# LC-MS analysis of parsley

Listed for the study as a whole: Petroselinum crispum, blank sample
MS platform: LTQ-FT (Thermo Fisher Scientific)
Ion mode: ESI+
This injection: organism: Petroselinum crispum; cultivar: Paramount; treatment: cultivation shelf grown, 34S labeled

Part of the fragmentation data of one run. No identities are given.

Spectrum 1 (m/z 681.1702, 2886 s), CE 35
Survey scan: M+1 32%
# large
551.265 / 303.085 / 302.158 / 301.126
# medium
597.103 / 550.315 / 549.179
# small
507.223 / 465.207 / 464.216 / 288.200 / 287.108 / 286.116

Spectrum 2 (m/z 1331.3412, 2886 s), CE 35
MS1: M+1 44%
# large
891.118

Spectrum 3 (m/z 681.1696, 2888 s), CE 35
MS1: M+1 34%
# large
551.288 / 303.202 / 302.131 / 301.123
# medium
597.179 / 550.320 / 549.139
# small
596.311 / 507.285 / 465.236 / 288.153 / 287.101 / 286.125

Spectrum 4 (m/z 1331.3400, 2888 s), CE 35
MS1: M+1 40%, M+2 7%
# large
1314.372 / 554.299

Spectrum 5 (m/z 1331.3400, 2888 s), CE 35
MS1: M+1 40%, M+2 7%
# large
1158.836

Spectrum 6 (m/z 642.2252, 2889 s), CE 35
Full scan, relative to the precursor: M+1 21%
# large
478.292 / 296.164
# medium
496.318 / 460.189 / 314.280

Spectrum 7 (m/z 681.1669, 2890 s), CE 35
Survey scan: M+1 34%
# large
551.244 / 303.119 / 302.125 / 301.131
# medium
597.252 / 550.180 / 549.218 / 286.067
# small
596.359 / 507.254 / 465.256 / 464.192 / 288.109 / 287.120

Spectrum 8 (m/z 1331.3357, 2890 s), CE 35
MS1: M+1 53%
# large
808.496 / 735.405 / 681.521

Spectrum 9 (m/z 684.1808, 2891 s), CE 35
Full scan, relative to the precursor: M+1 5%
# large
551.217 / 303.140 / 302.148 / 301.138
# medium
597.191 / 552.247 / 550.325 / 549.284 / 304.200
# small
598.288 / 596.476 / 507.202 / 465.149 / 288.108 / 287.157 / 286.081

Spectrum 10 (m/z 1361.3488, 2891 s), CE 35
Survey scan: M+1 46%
# large
1229.143

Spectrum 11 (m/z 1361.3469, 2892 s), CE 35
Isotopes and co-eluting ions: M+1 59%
# large
1213.864 / 685.217

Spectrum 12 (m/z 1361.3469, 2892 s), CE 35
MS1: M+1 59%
# large
681.731 / 551.362

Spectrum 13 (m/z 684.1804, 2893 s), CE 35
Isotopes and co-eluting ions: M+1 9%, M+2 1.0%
# large
551.192 / 303.125 / 302.166 / 301.152
# medium
597.179 / 552.141 / 550.264 / 549.167
# small
598.253 / 507.223 / 465.215 / 304.203 / 288.131 / 287.076 / 286.098

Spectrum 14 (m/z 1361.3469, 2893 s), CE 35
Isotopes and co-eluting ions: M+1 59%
# large
983.262

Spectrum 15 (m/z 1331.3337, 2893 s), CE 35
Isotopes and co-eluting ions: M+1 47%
# large
1037.445 / 390.334

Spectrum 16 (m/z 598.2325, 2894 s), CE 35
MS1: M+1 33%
# large
434.225
# medium
452.299 / 416.247 / 270.213 / 252.155
# small
554.336

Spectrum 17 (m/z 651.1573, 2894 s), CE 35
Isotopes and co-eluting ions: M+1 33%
# large
519.139 / 271.087
# small
565.174 / 433.154

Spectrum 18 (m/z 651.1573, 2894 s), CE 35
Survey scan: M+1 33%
# large
519.153 / 271.131
# small
565.097 / 433.151

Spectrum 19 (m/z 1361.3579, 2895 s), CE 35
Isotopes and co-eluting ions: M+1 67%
# large
1127.819 / 1094.338

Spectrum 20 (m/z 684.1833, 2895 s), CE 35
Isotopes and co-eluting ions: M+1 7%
# large
552.178 / 551.172 / 303.148 / 302.125 / 301.140
# medium
598.126 / 597.099 / 550.142 / 549.142 / 304.119 / 287.208 / 286.124
# small
595.949 / 464.108 / 288.221

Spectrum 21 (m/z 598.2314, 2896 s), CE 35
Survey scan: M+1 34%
# large
434.254
# medium
452.225 / 416.246 / 270.261 / 252.105

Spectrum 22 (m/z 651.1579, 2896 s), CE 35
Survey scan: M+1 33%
# large
519.166 / 271.097
# small
565.097 / 433.101

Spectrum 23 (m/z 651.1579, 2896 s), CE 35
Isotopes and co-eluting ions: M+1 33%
# large
519.153 / 271.118
# small
565.121 / 433.247

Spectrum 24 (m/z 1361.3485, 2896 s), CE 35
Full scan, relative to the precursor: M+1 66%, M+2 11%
# large
1314.493 / 1186.187 / 1024.592 / 902.030

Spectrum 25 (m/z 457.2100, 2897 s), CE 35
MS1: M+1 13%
# large
438.958 / 432.833 / 413.193 / 305.085
# medium
438.218 / 421.029 / 410.204 / 401.243 / 398.202 / 396.863 / 359.993 / 316.121 / 306.776 / 287.347 / 271.059

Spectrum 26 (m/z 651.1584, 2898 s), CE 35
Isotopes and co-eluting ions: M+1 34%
# large
519.130 / 271.107
# small
565.188 / 433.119

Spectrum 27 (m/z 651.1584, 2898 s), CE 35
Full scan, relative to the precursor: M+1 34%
# large
519.174 / 271.151
# small
565.126 / 433.169

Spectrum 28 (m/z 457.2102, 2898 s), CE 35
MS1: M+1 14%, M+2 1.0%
# large
439.138
# medium
438.372 / 420.767 / 413.360 / 305.132 / 209.127 / 191.064
# small
435.967 / 213.029 / 151.077 / 132.887

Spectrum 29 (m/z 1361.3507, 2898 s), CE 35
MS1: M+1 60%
# large
1330.311 / 1185.493 / 415.324
# medium
1023.513

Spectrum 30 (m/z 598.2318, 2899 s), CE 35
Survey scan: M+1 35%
# large
434.265
# medium
452.232 / 435.362 / 416.311 / 270.223 / 252.170
# small
417.282

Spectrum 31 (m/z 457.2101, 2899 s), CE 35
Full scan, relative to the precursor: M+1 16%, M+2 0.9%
# large
439.179
# medium
421.131 / 413.369 / 304.980 / 209.097 / 191.084
# small
426.890 / 396.014 / 395.197 / 301.179

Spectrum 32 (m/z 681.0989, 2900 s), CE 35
# large
549.157 / 301.141
# small
595.250 / 463.102 / 286.135

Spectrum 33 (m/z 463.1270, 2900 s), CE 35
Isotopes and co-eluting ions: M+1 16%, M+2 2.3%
# large
301.112

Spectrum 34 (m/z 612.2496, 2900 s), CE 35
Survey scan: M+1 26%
# large
448.280
# medium
430.297
# small
568.314 / 466.369

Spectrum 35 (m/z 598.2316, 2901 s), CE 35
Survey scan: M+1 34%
# large
434.261
# medium
452.273 / 435.240 / 416.321 / 270.216 / 252.174
# small
554.347 / 417.282

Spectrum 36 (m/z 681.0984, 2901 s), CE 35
# large
301.137
# medium
549.158
# small
595.084 / 463.159 / 286.137

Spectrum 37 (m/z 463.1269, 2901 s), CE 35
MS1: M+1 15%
# large
301.204

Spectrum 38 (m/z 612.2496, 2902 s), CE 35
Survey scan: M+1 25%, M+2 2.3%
# large
448.328
# medium
430.353
# small
568.442 / 466.271 / 455.184

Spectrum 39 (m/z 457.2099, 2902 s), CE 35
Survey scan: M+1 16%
# large
440.289
# medium
422.836 / 333.249 / 297.152
# small
444.928 / 441.019 / 428.221 / 412.223 / 395.158 / 383.139 / 356.184 / 340.317 / 251.171 / 205.102 / 165.204 / 136.082

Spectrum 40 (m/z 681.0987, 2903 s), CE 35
# large
549.171 / 301.137
# small
595.242 / 463.139 / 286.126

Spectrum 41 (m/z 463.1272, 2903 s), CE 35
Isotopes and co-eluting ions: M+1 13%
# large
301.110

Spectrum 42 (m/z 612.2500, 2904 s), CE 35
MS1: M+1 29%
# large
448.265
# medium
430.362
# small
568.330 / 466.367

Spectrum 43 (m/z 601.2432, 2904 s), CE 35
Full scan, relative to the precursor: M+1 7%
# large
437.286 / 436.239 / 435.267
# medium
455.398 / 454.303 / 434.208 / 419.298 / 418.236 / 417.209 / 271.167 / 254.179 / 253.200 / 252.141
# small
583.370 / 557.444 / 457.371 / 453.454 / 416.256 / 272.300 / 270.294

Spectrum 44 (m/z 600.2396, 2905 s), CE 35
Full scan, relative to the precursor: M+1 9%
# large
436.263 / 435.344
# medium
556.437 / 457.274 / 454.315 / 453.277 / 434.341 / 418.261 / 417.254 / 416.243 / 270.178 / 253.177 / 252.118
# small
555.479 / 538.371 / 456.254 / 452.260 / 271.188 / 254.133

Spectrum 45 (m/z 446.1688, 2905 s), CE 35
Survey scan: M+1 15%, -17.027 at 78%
# large
392.983 / 247.140 / 205.073 / 181.015
# medium
428.937 / 375.152 / 289.158
# small
411.189 / 271.188 / 266.150 / 223.097 / 188.968 / 173.084 / 152.992 / 148.927 / 145.041

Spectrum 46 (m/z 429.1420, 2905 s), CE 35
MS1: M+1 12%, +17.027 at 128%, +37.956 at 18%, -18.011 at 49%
# large
410.219 / 393.272 / 341.218
# medium
411.192 / 387.351 / 339.108 / 330.304 / 295.086 / 253.018 / 237.958 / 209.156 / 191.075

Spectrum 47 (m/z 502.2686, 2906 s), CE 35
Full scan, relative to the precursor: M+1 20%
# large
457.048
# medium
485.359 / 438.999
# small
484.367

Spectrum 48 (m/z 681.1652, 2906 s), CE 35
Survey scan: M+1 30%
# large
549.175 / 301.153
# small
595.116 / 463.118 / 286.135

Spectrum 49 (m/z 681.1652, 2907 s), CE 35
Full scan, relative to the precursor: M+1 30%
# large
549.196 / 301.102
# small
595.076 / 550.138 / 463.165 / 302.220 / 286.120

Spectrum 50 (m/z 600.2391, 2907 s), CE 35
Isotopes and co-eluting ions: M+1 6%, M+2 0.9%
# large
435.248
# medium
453.257 / 436.323 / 434.224 / 418.304 / 417.268 / 416.243 / 253.189 / 252.141
# small
556.334 / 555.242 / 456.227 / 454.280 / 452.268 / 271.214 / 270.171 / 254.119

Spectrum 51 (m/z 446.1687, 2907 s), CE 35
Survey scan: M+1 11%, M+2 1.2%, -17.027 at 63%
# large
393.102 / 289.117 / 247.111 / 205.080 / 181.045
# medium
428.773 / 375.125 / 271.148 / 266.082
# small
411.111 / 248.150 / 231.077 / 222.982 / 193.099 / 189.037 / 173.067 / 152.995 / 144.977
